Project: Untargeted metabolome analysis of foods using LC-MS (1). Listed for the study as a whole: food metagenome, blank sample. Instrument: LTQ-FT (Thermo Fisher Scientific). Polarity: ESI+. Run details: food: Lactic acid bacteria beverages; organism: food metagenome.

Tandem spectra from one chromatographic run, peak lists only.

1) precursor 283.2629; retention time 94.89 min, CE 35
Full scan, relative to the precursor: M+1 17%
92.927; 16 | 94.903; 26 | 97.010; 57 | 100.975; 58 | 107.053; 25 | 109.068; 29 | 110.995; 22 | 114.887; 37 | 120.869; 37 | 122.979; 26 | 124.891; 33 | 128.893; 21 | 135.088; 82 | 136.943; 38 | 138.887; 25 | 143.057; 22 | 149.178; 57 | 153.130; 13 | 156.884; 21 | 163.146; 46 | 165.075; 19 | 166.996; 42 | 177.113; 26 | 181.109; 16 | 183.044; 23 | 195.157; 52 | 199.017; 58 | 213.179; 26 | 218.955; 35 | 225.108; 97 | 227.117; 64 | 236.961; 38 | 239.130; 19 | 241.162; 17 | 247.227; 346 | 265.198; 999

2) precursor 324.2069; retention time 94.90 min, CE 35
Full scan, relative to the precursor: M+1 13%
212.233; 33 | 268.132; 999 | 306.100; 19

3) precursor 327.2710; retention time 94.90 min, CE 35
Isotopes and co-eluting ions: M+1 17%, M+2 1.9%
106.096; 10 | 109.039; 16 | 110.841; 29 | 129.088; 11 | 130.016; 14 | 144.056; 18 | 146.918; 15 | 155.093; 13 | 169.919; 12 | 183.008; 10 | 184.862; 11 | 200.020; 15 | 214.234; 44 | 226.022; 16 | 228.185; 18 | 230.199; 13 | 232.057; 12 | 249.075; 15 | 250.152; 32 | 268.077; 14 | 279.138; 99 | 282.090; 45 | 292.226; 44 | 297.139; 143 | 310.244; 999 | 311.235; 17

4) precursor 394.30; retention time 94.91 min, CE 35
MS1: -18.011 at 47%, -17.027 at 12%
169.035; 200 | 177.007; 155 | 179.199; 133 | 187.177; 260 | 259.056; 239 | 309.360; 181 | 328.197; 170 | 341.323; 444 | 353.416; 99 | 358.930; 516 | 371.134; 311 | 376.076; 999 | 377.380; 900 | 390.294; 110

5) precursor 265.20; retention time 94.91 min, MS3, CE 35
79.051; 12 | 94.931; 26 | 108.958; 11 | 111.110; 14 | 120.889; 22 | 133.088; 22 | 134.906; 25 | 136.993; 33 | 149.266; 38 | 163.136; 13 | 169.138; 12 | 177.187; 71 | 180.876; 30 | 182.948; 19 | 191.037; 55 | 197.327; 94 | 205.028; 24 | 207.023; 22 | 209.186; 56 | 219.139; 17 | 223.255; 24 | 247.145; 999 | 247.773; 15

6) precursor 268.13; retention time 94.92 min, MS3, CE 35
212.107; 999 | 252.178; 52

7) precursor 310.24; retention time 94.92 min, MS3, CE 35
98.933; 47 | 112.065; 85 | 115.250; 48 | 126.804; 46 | 128.848; 85 | 129.884; 87 | 137.076; 37 | 138.087; 46 | 142.238; 132 | 143.969; 65 | 155.217; 66 | 169.075; 113 | 169.947; 46 | 171.050; 43 | 174.094; 31 | 184.031; 78 | 185.904; 39 | 197.866; 160 | 199.282; 45 | 201.160; 33 | 212.150; 33 | 213.111; 28 | 213.995; 118 | 225.498; 38 | 228.058; 305 | 235.193; 46 | 240.272; 42 | 250.504; 61 | 253.228; 32 | 254.126; 59 | 268.084; 325 | 281.376; 54 | 282.167; 582 | 289.819; 35 | 292.265; 999 | 299.878; 72

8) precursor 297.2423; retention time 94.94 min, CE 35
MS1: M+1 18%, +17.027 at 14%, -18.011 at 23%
138.999; 44 | 141.041; 10 | 152.966; 32 | 168.955; 12 | 197.038; 63 | 203.070; 17 | 209.073; 11 | 221.209; 17 | 225.171; 38 | 233.143; 11 | 237.251; 22 | 239.206; 128 | 243.079; 35 | 261.138; 41 | 279.210; 999

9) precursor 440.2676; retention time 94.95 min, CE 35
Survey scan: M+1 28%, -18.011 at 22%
131.160; 87 | 132.997; 123 | 136.847; 24 | 138.913; 97 | 159.049; 16 | 186.829; 30 | 199.034; 47 | 210.896; 25 | 215.121; 49 | 227.151; 34 | 251.258; 27 | 259.131; 43 | 277.285; 117 | 280.950; 71 | 282.094; 57 | 285.031; 44 | 288.191; 87 | 295.224; 82 | 299.290; 58 | 316.980; 63 | 326.126; 38 | 329.985; 72 | 335.399; 20 | 353.284; 147 | 355.340; 193 | 357.149; 78 | 362.800; 43 | 379.444; 27 | 386.860; 94 | 390.884; 22 | 394.014; 62 | 396.003; 105 | 404.802; 396 | 411.719; 24 | 413.042; 56 | 422.058; 999

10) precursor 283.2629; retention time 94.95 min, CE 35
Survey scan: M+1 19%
81.030; 15 | 84.977; 11 | 94.921; 44 | 101.023; 23 | 108.958; 30 | 110.904; 17 | 115.095; 27 | 120.851; 72 | 123.003; 27 | 135.069; 18 | 149.044; 26 | 151.178; 11 | 163.066; 10 | 165.153; 104 | 177.119; 10 | 180.931; 16 | 183.221; 14 | 184.944; 36 | 191.166; 39 | 194.891; 14 | 198.937; 12 | 213.123; 15 | 222.994; 18 | 224.996; 96 | 227.188; 58 | 237.205; 14 | 239.073; 22 | 247.312; 322 | 253.319; 28 | 255.318; 13 | 265.239; 999 | 269.050; 11

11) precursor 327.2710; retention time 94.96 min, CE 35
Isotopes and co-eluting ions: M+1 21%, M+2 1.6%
124.017; 22 | 142.904; 11 | 151.013; 11 | 155.033; 25 | 168.858; 19 | 185.088; 12 | 198.978; 14 | 210.951; 12 | 214.102; 39 | 228.185; 37 | 231.933; 15 | 240.200; 18 | 250.178; 51 | 268.264; 18 | 279.184; 83 | 281.176; 13 | 282.134; 56 | 292.354; 22 | 293.061; 21 | 297.192; 165 | 300.221; 20 | 310.186; 999 | 311.225; 41

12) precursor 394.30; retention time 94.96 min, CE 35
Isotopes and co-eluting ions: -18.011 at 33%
122.971; 50 | 136.860; 80 | 146.968; 29 | 151.017; 87 | 167.076; 37 | 179.884; 35 | 207.068; 81 | 223.238; 192 | 237.125; 211 | 240.197; 170 | 296.101; 127 | 306.002; 44 | 325.901; 70 | 338.218; 100 | 341.049; 82 | 345.090; 313 | 351.221; 33 | 353.132; 377 | 359.266; 101 | 361.969; 121 | 363.099; 230 | 376.401; 999 | 377.362; 305

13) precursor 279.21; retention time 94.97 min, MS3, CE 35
66.187; 22 | 81.000; 17 | 94.912; 80 | 99.190; 18 | 109.103; 38 | 111.071; 24 | 120.898; 32 | 135.001; 80 | 136.801; 111 | 140.974; 16 | 145.220; 17 | 147.045; 15 | 149.170; 49 | 153.202; 86 | 165.196; 35 | 168.836; 26 | 172.749; 27 | 175.084; 13 | 177.137; 16 | 183.158; 310 | 189.099; 20 | 193.146; 68 | 203.150; 204 | 211.069; 59 | 217.151; 62 | 219.316; 56 | 221.191; 999 | 230.951; 67 | 235.292; 99 | 237.229; 356 | 244.141; 37 | 251.161; 51 | 261.177; 546

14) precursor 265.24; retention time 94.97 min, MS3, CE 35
84.711; 23 | 97.072; 35 | 110.981; 22 | 121.036; 13 | 122.864; 45 | 135.193; 24 | 137.117; 33 | 139.272; 52 | 140.709; 10 | 149.111; 74 | 151.098; 47 | 163.130; 41 | 175.347; 30 | 179.312; 26 | 180.850; 52 | 182.610; 22 | 191.107; 43 | 194.823; 43 | 197.429; 28 | 205.361; 47 | 209.366; 37 | 229.056; 31 | 247.288; 999

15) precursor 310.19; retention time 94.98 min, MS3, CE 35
109.801; 53 | 111.119; 118 | 128.908; 135 | 129.981; 63 | 140.713; 156 | 141.547; 87 | 155.112; 29 | 156.133; 129 | 157.270; 16 | 158.924; 107 | 170.099; 162 | 182.691; 37 | 184.201; 68 | 197.033; 76 | 213.916; 194 | 225.399; 143 | 228.492; 90 | 240.912; 32 | 254.077; 196 | 267.429; 24 | 268.259; 217 | 268.957; 46 | 280.066; 82 | 282.211; 966 | 292.320; 999

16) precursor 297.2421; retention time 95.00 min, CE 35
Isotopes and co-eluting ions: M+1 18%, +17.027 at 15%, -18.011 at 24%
139.072; 26 | 153.009; 24 | 179.083; 14 | 197.091; 55 | 203.058; 13 | 211.113; 15 | 224.948; 15 | 237.193; 18 | 239.138; 104 | 242.998; 26 | 251.186; 11 | 253.241; 12 | 255.145; 12 | 261.200; 45 | 269.320; 13 | 279.191; 999

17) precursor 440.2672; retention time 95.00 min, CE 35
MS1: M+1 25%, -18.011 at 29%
134.940; 87 | 143.008; 48 | 149.105; 78 | 158.952; 51 | 161.020; 52 | 163.136; 63 | 166.965; 95 | 191.089; 222 | 215.113; 96 | 230.889; 66 | 244.158; 138 | 247.229; 91 | 259.179; 99 | 263.243; 51 | 266.233; 75 | 295.352; 210 | 311.112; 59 | 321.199; 91 | 328.341; 82 | 330.049; 44 | 339.299; 218 | 340.176; 45 | 341.983; 85 | 346.216; 84 | 352.289; 115 | 358.714; 84 | 369.935; 254 | 376.395; 70 | 378.152; 48 | 389.216; 57 | 393.788; 122 | 404.084; 44 | 405.035; 423 | 421.252; 74 | 422.303; 999 | 423.258; 64

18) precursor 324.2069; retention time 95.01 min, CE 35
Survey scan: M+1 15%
212.212; 32 | 268.261; 999 | 306.214; 18 | 307.236; 13

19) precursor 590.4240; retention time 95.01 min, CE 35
175.091; 44 | 211.943; 20 | 291.245; 46 | 307.316; 21 | 309.187; 10 | 322.979; 26 | 330.970; 12 | 334.881; 12 | 338.134; 15 | 379.142; 17 | 403.240; 31 | 405.338; 11 | 423.184; 34 | 429.162; 17 | 447.137; 71 | 476.834; 10 | 498.118; 10 | 505.338; 17 | 509.241; 15 | 514.032; 12 | 524.886; 12 | 529.348; 77 | 537.278; 12 | 544.118; 23 | 545.026; 18 | 555.270; 28 | 572.695; 211 | 573.405; 999

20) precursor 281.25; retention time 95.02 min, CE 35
80.981; 34 | 95.074; 53 | 99.923; 22 | 136.968; 64 | 139.146; 41 | 148.957; 20 | 153.079; 39 | 154.847; 31 | 163.047; 53 | 165.100; 29 | 166.886; 20 | 169.185; 145 | 174.996; 86 | 182.963; 380 | 184.936; 30 | 189.183; 23 | 196.977; 94 | 200.064; 24 | 211.106; 32 | 213.004; 22 | 217.257; 35 | 219.988; 21 | 221.138; 104 | 222.132; 35 | 226.992; 28 | 233.071; 26 | 235.064; 125 | 239.152; 999 | 245.241; 584 | 246.284; 34 | 250.300; 22 | 252.975; 26 | 263.152; 827 | 264.222; 131 | 264.922; 24 | 265.968; 45

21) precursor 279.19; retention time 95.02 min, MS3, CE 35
82.939; 57 | 95.077; 153 | 96.927; 231 | 105.031; 29 | 107.091; 75 | 109.008; 102 | 112.896; 16 | 119.310; 26 | 121.035; 42 | 125.076; 78 | 133.222; 26 | 137.132; 21 | 145.192; 163 | 153.106; 43 | 155.137; 17 | 159.150; 41 | 161.136; 19 | 168.968; 97 | 176.925; 45 | 182.818; 131 | 187.189; 72 | 188.795; 18 | 191.092; 20 | 193.160; 106 | 203.195; 86 | 207.115; 52 | 217.175; 16 | 219.439; 27 | 221.202; 999 | 223.417; 25 | 233.214; 132 | 235.224; 18 | 237.259; 310 | 243.151; 188 | 251.044; 23 | 261.298; 404

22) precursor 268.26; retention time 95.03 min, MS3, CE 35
166.150; 24 | 212.152; 999 | 252.284; 40

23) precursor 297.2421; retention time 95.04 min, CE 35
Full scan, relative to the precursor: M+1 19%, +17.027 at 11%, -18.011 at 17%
123.005; 11 | 139.050; 29 | 197.066; 65 | 206.958; 14 | 211.094; 16 | 219.023; 14 | 237.219; 35 | 239.161; 113 | 243.039; 13 | 253.151; 14 | 255.161; 13 | 279.205; 999

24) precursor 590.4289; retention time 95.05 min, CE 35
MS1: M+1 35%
176.967; 15 | 219.127; 11 | 221.084; 10 | 246.915; 11 | 265.192; 14 | 291.234; 26 | 322.946; 14 | 403.134; 15 | 447.297; 12 | 485.130; 22 | 492.655; 18 | 502.397; 16 | 505.104; 14 | 529.746; 21 | 553.750; 15 | 573.317; 999

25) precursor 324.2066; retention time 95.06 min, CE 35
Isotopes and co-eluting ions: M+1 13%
140.903; 10 | 212.113; 20 | 268.215; 999

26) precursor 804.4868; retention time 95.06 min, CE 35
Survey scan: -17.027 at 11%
269.258; 97 | 313.324; 112 | 385.330; 27 | 417.099; 55 | 419.470; 125 | 441.031; 126 | 445.384; 156 | 548.816; 61 | 637.164; 114 | 683.472; 236 | 696.094; 454 | 734.519; 119 | 740.465; 90 | 785.515; 155 | 787.423; 999

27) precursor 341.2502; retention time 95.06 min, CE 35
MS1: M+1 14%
111.107; 38 | 123.097; 21 | 131.099; 21 | 151.029; 11 | 164.920; 56 | 175.222; 21 | 194.868; 16 | 226.965; 25 | 249.263; 24 | 261.293; 19 | 297.283; 66 | 298.287; 80 | 301.227; 87 | 307.352; 14 | 325.221; 999

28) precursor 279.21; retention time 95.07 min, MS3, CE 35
85.119; 17 | 94.760; 31 | 97.230; 95 | 107.026; 52 | 109.026; 65 | 125.006; 32 | 133.275; 15 | 135.078; 22 | 137.153; 127 | 143.139; 46 | 147.031; 66 | 149.001; 78 | 150.958; 44 | 153.273; 24 | 154.991; 99 | 157.144; 15 | 165.009; 73 | 167.171; 21 | 169.019; 198 | 173.123; 15 | 175.121; 30 | 177.138; 24 | 181.161; 42 | 183.011; 609 | 190.898; 43 | 192.448; 21 | 193.171; 43 | 201.681; 24 | 203.218; 360 | 221.169; 999 | 233.150; 27 | 237.188; 310 | 243.242; 137 | 249.255; 24 | 251.314; 14 | 261.274; 539

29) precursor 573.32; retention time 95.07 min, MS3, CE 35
191.175; 49 | 235.212; 215 | 247.342; 271 | 255.230; 159 | 265.056; 83 | 291.046; 999 | 315.464; 41 | 327.257; 82 | 335.330; 74 | 343.394; 63 | 447.331; 494 | 484.699; 139 | 529.390; 234 | 554.496; 259

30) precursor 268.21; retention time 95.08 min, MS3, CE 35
212.148; 999 | 252.208; 99

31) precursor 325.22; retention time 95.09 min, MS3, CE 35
108.810; 24 | 110.553; 23 | 118.567; 17 | 121.080; 18 | 124.807; 22 | 127.115; 20 | 128.991; 24 | 135.086; 36 | 159.297; 20 | 168.930; 57 | 170.899; 20 | 185.135; 29 | 188.285; 98 | 207.368; 15 | 225.387; 80 | 241.329; 22 | 247.278; 24 | 249.355; 112 | 257.007; 85 | 264.988; 28 | 269.213; 42 | 278.159; 13 | 279.603; 70 | 297.109; 159 | 307.339; 999

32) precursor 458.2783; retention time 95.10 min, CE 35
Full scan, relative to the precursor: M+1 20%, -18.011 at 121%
141.102; 180 | 164.999; 433 | 165.951; 236 | 178.958; 255 | 182.843; 315 | 187.129; 527 | 207.207; 244 | 218.942; 258 | 233.092; 220 | 239.066; 235 | 261.253; 581 | 264.122; 264 | 274.137; 291 | 279.294; 171 | 282.206; 207 | 315.326; 218 | 332.857; 179 | 336.978; 163 | 355.254; 196 | 360.371; 179 | 365.351; 321 | 370.202; 509 | 386.651; 195 | 390.363; 438 | 395.164; 157 | 399.170; 550 | 402.059; 344 | 409.011; 999 | 411.976; 553 | 414.949; 200 | 422.452; 760 | 423.286; 363 | 426.407; 504 | 430.330; 500 | 439.724; 966 | 441.519; 591

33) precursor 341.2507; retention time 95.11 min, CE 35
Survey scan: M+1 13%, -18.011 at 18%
103.108; 14 | 116.940; 15 | 120.850; 12 | 135.166; 11 | 136.037; 12 | 143.187; 56 | 158.945; 54 | 161.065; 41 | 169.079; 73 | 172.879; 33 | 183.091; 27 | 187.224; 37 | 195.022; 16 | 197.177; 24 | 199.240; 30 | 210.982; 94 | 212.997; 12 | 216.861; 39 | 223.087; 18 | 225.013; 16 | 233.227; 14 | 239.279; 28 | 245.102; 23 | 247.189; 56 | 255.152; 10 | 280.187; 22 | 281.267; 32 | 287.185; 10 | 295.140; 49 | 297.271; 21 | 305.224; 55 | 312.216; 43 | 313.270; 30 | 323.289; 999 | 326.189; 33 | 341.251; 17

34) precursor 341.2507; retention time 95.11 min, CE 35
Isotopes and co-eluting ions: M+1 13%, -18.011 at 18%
123.104; 16 | 124.907; 16 | 160.960; 20 | 170.053; 18 | 199.990; 11 | 247.263; 12 | 297.250; 15 | 301.286; 25 | 307.370; 45 | 311.706; 11 | 325.251; 999 | 326.279; 18

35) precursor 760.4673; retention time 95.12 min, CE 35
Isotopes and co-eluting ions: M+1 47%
265.019; 16 | 271.187; 20 | 295.269; 13 | 313.220; 26 | 329.212; 15 | 342.246; 26 | 357.227; 17 | 372.238; 16 | 404.330; 19 | 416.919; 19 | 479.306; 15 | 523.536; 34 | 533.052; 43 | 551.324; 17 | 620.901; 14 | 639.368; 164 | 655.253; 21 | 667.871; 13 | 693.621; 20 | 697.668; 22 | 728.578; 47 | 743.403; 999

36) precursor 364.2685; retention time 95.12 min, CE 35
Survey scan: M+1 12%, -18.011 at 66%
121.061; 94 | 135.033; 65 | 146.901; 29 | 151.091; 40 | 155.006; 49 | 156.868; 159 | 183.027; 61 | 184.840; 179 | 203.197; 268 | 206.866; 152 | 211.132; 171 | 223.000; 58 | 245.002; 245 | 251.272; 127 | 256.279; 112 | 274.825; 44 | 283.183; 65 | 295.347; 219 | 296.745; 188 | 305.171; 999 | 306.202; 174 | 308.293; 44 | 314.918; 87 | 318.788; 328 | 322.988; 131 | 346.178; 719 | 347.215; 883 | 349.766; 75

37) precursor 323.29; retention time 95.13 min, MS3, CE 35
96.870; 90 | 103.020; 180 | 116.828; 32 | 119.033; 40 | 124.776; 52 | 135.135; 53 | 140.924; 26 | 143.211; 50 | 153.103; 117 | 157.194; 26 | 162.719; 33 | 165.003; 82 | 169.180; 136 | 177.172; 155 | 181.255; 29 | 183.016; 108 | 189.251; 35 | 197.178; 142 | 207.104; 195 | 213.358; 135 | 239.101; 47 | 245.383; 265 | 246.844; 148 | 281.379; 122 | 287.401; 81 | 293.456; 32 | 295.199; 316 | 305.348; 999 | 307.457; 126

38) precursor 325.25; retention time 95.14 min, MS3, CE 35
95.139; 52 | 97.216; 22 | 99.205; 36 | 107.122; 13 | 109.196; 52 | 128.789; 18 | 131.381; 28 | 135.340; 17 | 136.876; 20 | 151.242; 21 | 152.985; 66 | 153.923; 14 | 157.164; 72 | 164.965; 24 | 167.105; 52 | 171.151; 64 | 183.299; 116 | 185.377; 29 | 211.270; 114 | 215.129; 35 | 229.004; 14 | 241.159; 22 | 243.093; 25 | 247.176; 289 | 251.028; 20 | 259.457; 17 | 279.143; 41 | 283.366; 29 | 296.854; 14 | 307.243; 999

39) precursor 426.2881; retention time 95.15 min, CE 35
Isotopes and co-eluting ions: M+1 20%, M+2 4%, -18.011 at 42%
137.019; 27 | 138.870; 25 | 147.152; 33 | 175.126; 20 | 189.237; 26 | 191.086; 42 | 197.250; 19 | 200.919; 21 | 202.931; 12 | 225.148; 19 | 242.121; 42 | 243.245; 16 | 259.076; 14 | 273.202; 38 | 277.004; 45 | 281.046; 141 | 283.337; 56 | 287.162; 53 | 301.246; 60 | 324.123; 16 | 332.306; 20 | 340.863; 12 | 357.012; 70 | 366.284; 69 | 369.441; 73 | 371.681; 26 | 372.819; 94 | 376.313; 18 | 377.462; 170 | 381.291; 39 | 385.425; 61 | 391.282; 112 | 395.274; 37 | 406.111; 28 | 408.073; 999 | 409.150; 104

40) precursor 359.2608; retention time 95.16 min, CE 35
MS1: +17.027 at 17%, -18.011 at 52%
120.963; 14 | 233.120; 17 | 247.232; 49 | 265.180; 130 | 341.364; 999
